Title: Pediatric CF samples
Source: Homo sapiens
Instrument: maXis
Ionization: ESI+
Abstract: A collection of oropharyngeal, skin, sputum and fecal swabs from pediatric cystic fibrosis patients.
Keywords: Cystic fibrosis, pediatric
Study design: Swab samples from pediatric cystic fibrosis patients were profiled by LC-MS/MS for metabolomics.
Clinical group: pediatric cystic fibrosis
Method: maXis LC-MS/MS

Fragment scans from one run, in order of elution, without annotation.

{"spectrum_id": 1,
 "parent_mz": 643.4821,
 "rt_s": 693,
 "Mz": [115.0736,117.0918,157.1295,233.1737,291.2144,337.1066,365.1289,387.2398,389.2480,447.2910,503.3159,563.3676,564.3822,621.4158,640.5265,641.4703,641.5239,643.4852],
 "abundance": [20,18,18,52,48,40,29,28,19,40,23,37,19,49,25,57,39,100]}

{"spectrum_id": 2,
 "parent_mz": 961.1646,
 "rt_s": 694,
 "Mz": [115.0760,117.0877,175.1346,206.1429,215.1462,233.1743,244.1687,273.1849,302.2072,365.1345,621.4083,957.1774,957.6887,958.1767,958.6844,959.1967,959.6584,961.1667],
 "abundance": [31,21,30,18,27,25,22,22,20,28,27,19,39,87,100,45,69,87]}

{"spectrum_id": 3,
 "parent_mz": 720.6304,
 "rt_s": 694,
 "Mz": [121.0968,141.1217,167.1033,177.1626,183.2135,283.2599,284.2589,307.2638,309.2969,325.2716,326.2818,337.1032,386.2156,437.3079,525.3660,717.5599,718.5233,718.5670],
 "abundance": [9,7,13,8,7,100,8,8,7,8,14,9,8,7,7,10,10,11]}

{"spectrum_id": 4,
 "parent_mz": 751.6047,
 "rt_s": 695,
 "Mz": [143.1006,151.1137,195.0997,227.2029,309.2753,310.2745,311.2890,397.2564,409.2641,445.2878,469.3013,471.2625,495.8183,746.8587,748.5841,749.5432,749.5972,751.6002],
 "abundance": [5,6,7,6,15,11,12,6,5,6,6,5,5,5,6,11,16,100]}

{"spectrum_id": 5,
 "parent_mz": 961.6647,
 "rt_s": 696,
 "Mz": [115.0750,117.0901,175.1337,176.1378,215.1431,233.1711,273.1907,302.7081,447.2838,563.3679,679.4622,737.4971,958.1791,958.6837,959.1807,959.6892,960.1547,961.6655],
 "abundance": [18,25,28,15,14,16,15,14,16,16,21,17,44,55,46,51,21,100]}

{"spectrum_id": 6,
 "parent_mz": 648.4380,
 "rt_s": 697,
 "Mz": [117.0910,175.1310,233.1741,337.1032,338.1053,371.2334,389.2487,429.2741,447.2900,467.3043,496.3362,505.3283,506.3340,563.3704,621.4170,645.4749,646.4672,648.4377],
 "abundance": [4,4,7,100,12,4,8,3,10,4,4,8,3,5,5,7,4,14]}

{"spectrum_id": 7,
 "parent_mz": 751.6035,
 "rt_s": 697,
 "Mz": [185.1876,227.1446,251.2353,255.2313,309.2768,310.2859,312.2968,353.2244,371.8831,462.3531,469.2460,469.2861,482.3790,513.4428,682.4958,747.5872,749.5709,751.6076],
 "abundance": [9,9,8,11,16,12,10,9,8,9,16,15,8,8,8,9,15,100]}

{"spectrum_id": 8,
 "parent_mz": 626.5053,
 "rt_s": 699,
 "Mz": [151.1085,165.0893,167.1049,183.1002,195.1037,209.1172,277.1742,283.1667,308.2125,317.1733,341.2085,342.2203,343.2204,345.2032,371.2428,558.4860,623.5510,626.5051],
 "abundance": [5,12,15,16,12,6,8,6,5,100,7,10,19,10,5,13,6,83]}

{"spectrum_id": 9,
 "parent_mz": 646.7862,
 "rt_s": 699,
 "Mz": [115.0762,117.0913,175.1322,186.1226,215.1444,233.1729,273.1841,291.2132,337.1009,380.2438,389.2517,409.2670,438.2852,447.2921,448.2945,505.3339,563.3773,621.4177],
 "abundance": [34,69,47,46,34,54,33,31,100,25,69,31,27,76,25,93,54,62]}

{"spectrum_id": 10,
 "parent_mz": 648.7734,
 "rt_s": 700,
 "Mz": [117.0915,175.1317,186.1236,233.1737,331.2106,337.1026,338.1066,371.2342,380.2431,389.2498,438.7836,447.2898,467.3160,505.3368,563.3746,621.4191,622.4175,648.7714],
 "abundance": [7,6,4,6,4,100,14,3,3,6,4,8,3,9,7,10,4,15]}

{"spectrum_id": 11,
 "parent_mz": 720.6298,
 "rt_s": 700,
 "Mz": [109.0990,111.0898,123.0828,153.0901,175.1378,209.1213,227.2115,245.0725,283.2600,284.2652,309.2762,411.3066,437.3029,465.3621,705.4942,717.5450,718.6207,720.6210],
 "abundance": [10,12,7,11,7,8,7,7,100,30,8,8,9,9,12,23,8,7]}

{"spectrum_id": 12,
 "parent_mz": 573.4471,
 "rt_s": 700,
 "Mz": [131.0810,152.1511,177.0948,227.1701,227.2000,228.1995,233.2311,255.2326,261.1076,261.1471,283.2605,291.1851,337.1052,338.1051,365.1404,366.1457,501.3869,573.4401],
 "abundance": [6,5,5,7,100,8,5,6,6,15,15,11,12,17,7,7,7,17]}

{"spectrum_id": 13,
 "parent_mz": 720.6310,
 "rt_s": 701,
 "Mz": [95.0902,118.1185,133.0874,135.0817,165.1115,227.1958,283.2617,284.2635,307.2637,337.1005,373.2308,397.3792,407.2259,411.3559,435.2884,717.5307,717.5986,718.5489],
 "abundance": [8,7,9,7,7,12,100,27,14,21,7,9,7,8,11,9,7,8]}

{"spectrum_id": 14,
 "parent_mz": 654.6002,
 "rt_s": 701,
 "Mz": [136.1123,216.9224,223.1279,262.2494,280.2664,309.2777,310.2791,337.1022,338.1087,339.1086,340.1106,369.2393,371.2143,618.5757,636.5818,651.4601,651.5082,652.5482],
 "abundance": [3,3,4,5,9,78,5,100,44,6,3,3,5,3,6,3,2,3]}

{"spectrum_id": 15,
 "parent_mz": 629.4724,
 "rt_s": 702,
 "Mz": [87.0464,123.1175,167.1071,279.2717,283.2621,284.2643,301.1429,309.2768,317.1707,317.2168,318.1742,319.1780,343.2137,345.2043,346.2093,626.5046,627.5103,629.4796],
 "abundance": [2,3,2,3,100,8,2,2,57,4,5,4,2,12,6,19,8,16]}

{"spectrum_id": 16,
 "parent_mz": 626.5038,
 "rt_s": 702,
 "Mz": [137.0952,149.0980,153.0932,167.1082,183.1014,195.1019,211.0986,255.2286,277.1728,283.1671,295.1870,317.1719,345.2124,623.4683,623.5173,624.4684,624.5193,626.5024],
 "abundance": [12,14,19,36,15,48,12,11,15,44,23,100,12,11,31,23,14,85]}

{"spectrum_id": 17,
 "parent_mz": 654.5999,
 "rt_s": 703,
 "Mz": [100.1141,135.1172,193.1589,261.2141,262.2449,263.2371,280.2634,309.2771,309.3377,337.1023,338.1044,339.1094,371.2201,441.3830,636.5822,637.5937,651.4985,652.5503],
 "abundance": [2,3,2,2,2,2,4,65,3,100,44,15,3,3,3,3,7,3]}

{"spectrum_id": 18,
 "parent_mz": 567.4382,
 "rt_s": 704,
 "Mz": [109.0968,113.0982,158.9644,226.1286,226.9497,227.1428,254.2888,280.2601,282.2809,283.1666,284.1682,284.2603,309.3248,327.3342,353.2650,354.0924,565.5060,567.4335],
 "abundance": [7,7,11,8,10,22,8,7,12,100,13,6,7,7,6,8,8,30]}

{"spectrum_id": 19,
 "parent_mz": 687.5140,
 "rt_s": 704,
 "Mz": [283.2580,307.2642,309.2296,310.2758,337.3106,401.2264,402.2339,403.2452,404.2491,405.2549,444.3447,622.4239,683.5571,684.5048,684.5726,685.4332,685.4966,687.5139],
 "abundance": [6,4,4,6,4,100,32,14,4,5,6,4,4,4,7,9,65,33]}

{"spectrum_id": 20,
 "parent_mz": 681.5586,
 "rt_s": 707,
 "Mz": [263.2553,283.2629,284.2638,325.2156,337.1007,338.1050,361.2336,365.1322,366.1371,367.1399,395.2538,401.2227,664.6291,679.5454,681.5597],
 "abundance": [2,4,7,3,39,8,4,100,26,3,2,10,2,6,45]}

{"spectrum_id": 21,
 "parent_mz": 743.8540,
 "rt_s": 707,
 "Mz": [99.0789,117.0904,157.1199,175.1314,233.1714,291.2169,309.2802,313.1949,337.1028,389.2463,447.2961,505.3297,563.3695,621.4151,679.4579,737.4954,738.4952,741.5929],
 "abundance": [33,41,52,100,72,40,40,31,62,32,56,35,39,48,51,45,30,34]}

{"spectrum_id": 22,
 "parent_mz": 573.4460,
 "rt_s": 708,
 "Mz": [93.0677,164.9163,227.1999,228.2012,233.1128,253.1908,261.1033,261.1475,263.1620,291.1950,309.2807,337.0640,337.1024,338.1030,365.1444,368.1942,570.5934,573.4407],
 "abundance": [5,5,100,7,21,4,5,11,7,18,5,4,13,7,7,5,4,14]}

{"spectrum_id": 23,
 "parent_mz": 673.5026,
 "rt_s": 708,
 "Mz": [261.1503,283.2613,283.3519,284.2585,307.2666,309.2817,325.2750,386.2351,387.2513,389.2204,389.2555,390.2342,563.3874,648.1036,670.5132,671.4777,671.5089,673.5025],
 "abundance": [6,100,6,12,8,9,8,6,10,21,11,8,8,8,10,8,11,27]}

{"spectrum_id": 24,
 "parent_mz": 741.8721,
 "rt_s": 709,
 "Mz": [117.0905,157.1238,175.1328,233.1732,244.1672,273.1884,291.2144,331.2305,397.3802,409.2614,447.2968,467.8088,505.3279,563.3730,621.4187,680.4699,737.5063,739.5847],
 "abundance": [100,38,66,79,32,43,31,33,32,35,39,36,52,35,44,36,53,66]}

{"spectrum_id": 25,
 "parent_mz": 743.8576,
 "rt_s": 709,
 "Mz": [115.0764,117.0915,157.1230,175.1309,233.1726,244.1649,309.2758,337.1037,447.2855,496.3290,505.3364,525.3453,563.3708,621.4225,676.5938,679.4623,737.5012,741.5797],
 "abundance": [43,67,40,100,65,33,49,36,42,38,64,31,52,43,44,57,61,77]}

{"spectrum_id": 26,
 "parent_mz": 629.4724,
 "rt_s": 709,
 "Mz": [173.1202,190.0185,263.2401,283.2617,284.2677,285.1841,317.1734,319.1831,320.1934,343.2209,345.2038,347.2229,356.0864,471.3776,472.3868,626.5034,627.5068,629.4748],
 "abundance": [2,2,2,100,10,4,11,5,3,3,3,2,2,17,3,8,6,8]}

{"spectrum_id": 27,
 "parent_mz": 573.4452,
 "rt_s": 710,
 "Mz": [124.0835,133.0871,227.1999,231.1064,233.1087,234.1152,255.2292,261.1092,261.1447,275.1199,283.2802,291.1920,292.1959,311.2933,337.1031,365.1445,366.1367,573.4475],
 "abundance": [4,6,100,5,6,7,5,7,11,4,4,26,5,6,18,5,7,20]}

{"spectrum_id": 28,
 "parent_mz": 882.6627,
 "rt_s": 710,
 "Mz": [121.1002,226.9568,244.1682,250.1951,337.1055,338.1039,380.2657,389.2502,406.2430,438.2881,459.1428,567.4660,569.4756,756.5159,879.6735,880.6252,880.6631,882.6606],
 "abundance": [13,18,10,11,27,14,11,10,11,20,12,15,11,12,29,31,37,100]}

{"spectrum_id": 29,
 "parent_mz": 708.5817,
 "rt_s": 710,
 "Mz": [141.0901,147.1145,151.1111,169.1226,227.1658,309.2836,310.2841,311.2961,312.2892,337.1070,365.1351,366.1366,367.1454,384.3719,427.2192,692.6580,706.5800,708.5808],
 "abundance": [3,4,4,3,2,2,5,6,4,3,100,24,8,3,8,3,3,61]}

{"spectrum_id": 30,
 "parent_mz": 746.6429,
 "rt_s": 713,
 "Mz": [117.0906,233.1760,273.1873,309.2773,310.2817,337.1014,389.2476,410.2628,438.2907,496.3324,505.3341,554.8721,737.4979,743.5473,743.5919,744.6043,744.8417,746.6470],
 "abundance": [11,10,11,100,14,22,12,15,11,17,14,12,14,12,12,11,42,11]}

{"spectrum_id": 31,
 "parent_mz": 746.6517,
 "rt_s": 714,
 "Mz": [309.2785,310.2801,342.2256,409.2674,438.2898,438.7863,447.2980,467.3155,467.8044,487.3267,496.3261,496.8186,525.3528,680.4641,737.4979,743.5868,744.5535,744.8404],
 "abundance": [100,17,11,34,12,10,15,10,11,9,11,10,14,9,9,15,14,62]}

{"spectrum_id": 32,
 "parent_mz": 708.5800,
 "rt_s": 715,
 "Mz": [87.0462,99.0425,179.1012,231.2100,239.1472,310.2747,311.2918,338.1040,365.1342,366.1381,367.1438,643.4760,679.4509,705.5112,706.5483,706.5951,708.5790],
 "abundance": [5,3,3,3,2,3,3,2,100,24,3,2,2,3,2,3,25]}

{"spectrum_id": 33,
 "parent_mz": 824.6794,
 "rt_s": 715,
 "Mz": [113.1336,132.1050,175.1407,218.1257,232.1318,255.2308,256.2369,283.2588,297.2784,459.3687,491.3611,625.4467,692.5559,821.1561,821.6085,821.6860,822.5753,822.6657],
 "abundance": [8,11,9,9,9,100,24,21,22,9,11,11,10,9,18,8,11,19]}

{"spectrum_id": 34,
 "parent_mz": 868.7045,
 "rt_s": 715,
 "Mz": [121.0631,183.0999,190.1642,203.1398,217.1581,255.2310,256.2330,295.1962,351.3003,403.3022,581.3984,583.3858,586.3397,865.6688,865.7081,866.5742,866.6738,868.7065],
 "abundance": [10,11,12,10,17,100,24,12,11,10,13,11,13,20,15,12,74,74]}

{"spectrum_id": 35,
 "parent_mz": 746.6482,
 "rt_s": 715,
 "Mz": [147.1174,283.2623,309.2767,310.2760,311.2930,337.0955,389.2533,409.7675,447.2867,463.3143,466.8043,467.3055,505.3263,525.8550,680.4574,699.4641,743.5363,744.8410],
 "abundance": [12,21,100,28,10,14,12,15,28,17,13,18,10,15,11,10,17,55]}

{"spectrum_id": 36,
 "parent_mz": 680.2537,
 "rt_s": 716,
 "Mz": [262.2505,283.2609,284.2728,337.1022,338.1055,365.1345,366.1368,367.1424,397.2705,677.5505],
 "abundance": [2,16,2,38,5,100,21,3,2,2]}

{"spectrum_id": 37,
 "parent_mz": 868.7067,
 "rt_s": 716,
 "Mz": [135.1033,149.1311,237.1470,255.2307,256.2336,272.2187,275.1666,283.2610,285.2373,297.2784,388.3175,412.3864,426.1906,851.6730,865.5528,865.6857,866.6671,868.7067],
 "abundance": [7,14,11,100,16,7,8,9,8,9,8,8,9,7,11,26,51,43]}

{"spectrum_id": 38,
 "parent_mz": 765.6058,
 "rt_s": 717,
 "Mz": [157.1199,230.9836,262.2520,311.2866,330.2007,333.2123,368.2135,427.2696,445.2893,473.8593,479.3485,483.3897,491.3613,582.8860,761.5933,762.5576,763.5760,765.6061],
 "abundance": [14,11,14,10,10,10,11,10,13,12,14,10,17,13,15,16,100,41]}

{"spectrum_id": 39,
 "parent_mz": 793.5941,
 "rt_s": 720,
 "Mz": [117.0913,157.1245,158.1453,175.1328,179.1038,191.1746,233.1747,247.0880,307.1791,389.2920,451.3476,481.2619,539.3430,737.4897,789.5475,790.5309,791.5661,793.5955],
 "abundance": [13,8,10,23,11,8,10,8,9,13,8,8,8,16,18,9,20,100]}

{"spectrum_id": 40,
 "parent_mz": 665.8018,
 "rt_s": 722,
 "Mz": [117.0901,175.1312,186.1224,233.1742,325.1978,365.1355,380.2397,389.2430,409.2654,445.2726,447.2930,505.3345,563.3885,564.3788,619.4099,621.4249,663.4489,663.5516],
 "abundance": [7,6,4,10,4,6,3,3,3,3,10,6,4,3,4,7,3,100]}

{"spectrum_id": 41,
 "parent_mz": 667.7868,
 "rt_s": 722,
 "Mz": [157.1225,233.1739,313.1967,325.2080,326.1983,365.1390,380.2455,389.2531,409.2662,447.2898,467.3073,505.3302,563.3760,621.4120,663.5530,664.5568,665.5659,667.7855],
 "abundance": [9,15,10,8,8,11,15,17,19,22,10,19,8,12,10,57,100,36]}

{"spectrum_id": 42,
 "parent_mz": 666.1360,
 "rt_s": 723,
 "Mz": [115.0748,117.0920,175.1333,186.1226,233.1750,273.1862,291.2164,365.1379,389.2483,409.2704,447.2921,467.3141,505.3270,563.3815,564.3834,621.4136,663.5536,664.5549],
 "abundance": [6,8,11,5,10,5,5,7,5,5,7,4,8,8,5,8,100,47]}

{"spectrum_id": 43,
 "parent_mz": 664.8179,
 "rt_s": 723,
 "Mz": [115.0755,117.0901,157.1204,175.1311,186.1231,233.1800,244.1619,362.9290,365.1353,389.2456,407.2964,438.2796,447.2936,467.3163,505.3334,506.3375,563.3763,621.4124],
 "abundance": [42,45,50,61,28,49,30,30,58,30,31,32,100,28,100,35,80,46]}

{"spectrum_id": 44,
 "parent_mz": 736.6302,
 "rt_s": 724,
 "Mz": [103.0632,152.1179,158.9754,231.1432,255.2286,283.2632,284.2692,297.2784,362.9181,380.2473,394.2749,447.2956,453.2980,554.3919,563.3855,733.5718,734.5449,736.6215],
 "abundance": [9,12,9,9,100,30,14,31,10,10,10,13,14,15,10,17,9,22]}

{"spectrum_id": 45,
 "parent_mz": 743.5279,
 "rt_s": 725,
 "Mz": [117.0921,157.1218,175.1329,215.1452,233.1735,309.2863,397.3724,409.2584,412.3566,429.2891,447.2908,505.3453,679.4621,737.4960,738.4980,740.6110,741.5809,743.5363],
 "abundance": [12,11,21,19,26,12,11,14,12,13,23,11,18,18,11,22,100,27]}

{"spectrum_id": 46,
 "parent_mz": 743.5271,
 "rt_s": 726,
 "Mz": [117.0904,157.1171,175.1342,233.1710,244.1597,359.7225,365.1355,386.8041,389.2530,397.3790,467.3104,525.3734,563.3732,621.4150,737.4977,739.5646,740.5928,741.5822],
 "abundance": [43,14,22,16,16,10,15,12,14,16,13,12,16,10,14,13,21,100]}

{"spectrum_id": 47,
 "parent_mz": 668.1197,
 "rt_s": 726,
 "Mz": [117.0909,157.1195,175.1320,215.1460,226.9507,291.2153,313.1963,389.2516,409.2625,438.2846,447.2948,505.3302,563.3717,621.4232,664.5520,665.5603,666.5654,668.1187],
 "abundance": [21,19,23,21,14,20,17,32,18,27,20,25,27,23,52,100,38,61]}

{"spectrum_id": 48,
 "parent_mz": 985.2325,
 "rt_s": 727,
 "Mz": [115.0744,117.0905,157.1230,159.1362,175.1342,233.1784,235.1598,273.1836,291.2236,302.2055,331.2247,447.2995,505.3355,558.4302,563.3721,982.7717,983.7065,985.2377],
 "abundance": [39,100,66,60,75,44,35,51,33,45,58,34,48,31,59,32,42,100]}

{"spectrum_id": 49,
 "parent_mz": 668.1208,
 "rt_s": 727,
 "Mz": [175.1302,215.1456,233.1711,365.1363,389.2484,409.2685,438.2915,447.2928,448.3014,467.3113,496.3240,505.3340,563.3796,621.4178,664.5561,665.5583,666.5615,668.1205],
 "abundance": [39,25,36,28,62,36,30,66,30,29,38,38,32,43,98,100,43,97]}

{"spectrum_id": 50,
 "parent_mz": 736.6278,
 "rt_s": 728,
 "Mz": [124.0738,159.1159,183.1129,195.0969,234.1708,255.2290,256.2325,283.2617,284.2726,297.2800,365.1352,385.3766,409.2661,411.3540,425.3016,453.2889,733.5754,734.6456],
 "abundance": [6,9,6,7,6,100,20,32,7,16,11,6,6,6,8,6,16,11]}

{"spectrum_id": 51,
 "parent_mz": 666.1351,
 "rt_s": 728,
 "Mz": [115.0749,117.0910,157.1232,175.1326,186.1249,215.1461,233.1747,389.2510,409.2647,447.2901,467.3070,496.3306,505.3313,563.3771,621.4230,622.4254,663.5516,664.5576],
 "abundance": [5,14,9,15,11,6,16,15,9,18,9,6,13,13,13,5,100,57]}

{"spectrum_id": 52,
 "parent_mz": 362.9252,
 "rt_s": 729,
 "Mz": [51.0707,90.9765,104.0169,105.0334,106.0384,107.0369,158.9634,162.9975,163.0753,164.0791,225.1202,243.1003,266.0088,273.1335,277.1352,318.1379,360.3723,361.2004],
 "abundance": [6,8,8,100,10,9,12,7,77,22,7,26,5,6,5,6,6,8]}

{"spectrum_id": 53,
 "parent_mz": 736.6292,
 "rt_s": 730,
 "Mz": [133.0852,151.1124,175.1430,255.2294,256.2355,257.2349,265.1104,283.2627,284.2655,285.2740,289.2925,297.2791,411.3600,453.2907,480.3538,733.5734,734.5702,734.6539],
 "abundance": [5,6,7,100,37,6,5,25,14,8,5,18,5,9,5,8,7,6]}

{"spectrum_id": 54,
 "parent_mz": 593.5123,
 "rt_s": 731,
 "Mz": [105.0033,147.1164,158.1064,203.1427,227.2045,241.2160,255.2326,263.2430,269.2461,274.0553,283.2633,284.2616,285.2709,327.3354,590.4786,591.4659,591.5034,593.5120],
 "abundance": [1,1,1,1,1,1,1,1,1,1,8,3,2,1,1,1,1,100]}

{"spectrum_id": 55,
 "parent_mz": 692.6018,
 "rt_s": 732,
 "Mz": [115.0740,173.1317,255.2324,283.2602,294.9453,297.2745,298.2827,404.2507,405.2458,583.3845,621.4191,631.4609,667.3997,667.4563,667.7996,668.1287,689.5021,692.5955],
 "abundance": [11,8,100,20,8,19,11,9,10,8,11,8,8,10,17,10,10,12]}

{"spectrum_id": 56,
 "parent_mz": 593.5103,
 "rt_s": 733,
 "Mz": [133.0893,184.8869,195.1231,227.1957,228.2021,251.1385,277.1366,283.2632,284.2649,285.2710,286.2705,310.3105,337.1036,371.2585,457.3607,458.2828,591.5110,593.5102],
 "abundance": [1,1,1,1,1,1,1,7,5,1,1,1,1,1,1,1,2,100]}

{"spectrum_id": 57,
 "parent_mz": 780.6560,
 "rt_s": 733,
 "Mz": [147.1158,163.1089,255.2307,256.2364,283.2696,285.1786,285.2620,339.2943,411.3583,432.3092,493.3689,497.3127,499.2919,527.3054,607.4777,777.5924,778.6281,780.6497],
 "abundance": [5,5,100,20,8,5,5,6,4,4,6,5,5,5,5,5,5,12]}

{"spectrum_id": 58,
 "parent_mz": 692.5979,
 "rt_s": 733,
 "Mz": [175.1278,191.1857,209.1474,255.1895,255.2305,256.2341,283.2627,297.2864,327.2308,382.3694,403.2437,439.3182,473.9729,667.4572,667.7744,668.1187,668.4580,689.5327],
 "abundance": [10,8,9,8,100,10,37,20,12,9,9,8,7,19,16,20,8,20]}

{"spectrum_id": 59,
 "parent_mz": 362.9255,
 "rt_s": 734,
 "Mz": [90.9794,91.0532,105.0336,106.0371,123.0763,148.0154,163.0744,164.0806,165.0800,173.0731,226.9493,227.0747,243.0955,250.0844,283.1529,347.3203,361.2292],
 "abundance": [6,8,100,22,7,6,77,17,7,7,11,5,26,6,5,7,6]}

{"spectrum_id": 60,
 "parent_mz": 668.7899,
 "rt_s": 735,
 "Mz": [117.0914,175.1318,233.1755,313.2002,380.2413,389.2517,390.2528,409.2663,438.2878,447.2967,467.3069,496.3258,505.3292,563.3735,621.4240,665.5571,666.5614,668.7891],
 "abundance": [49,48,56,39,50,78,42,86,54,68,46,57,58,62,59,100,46,41]}
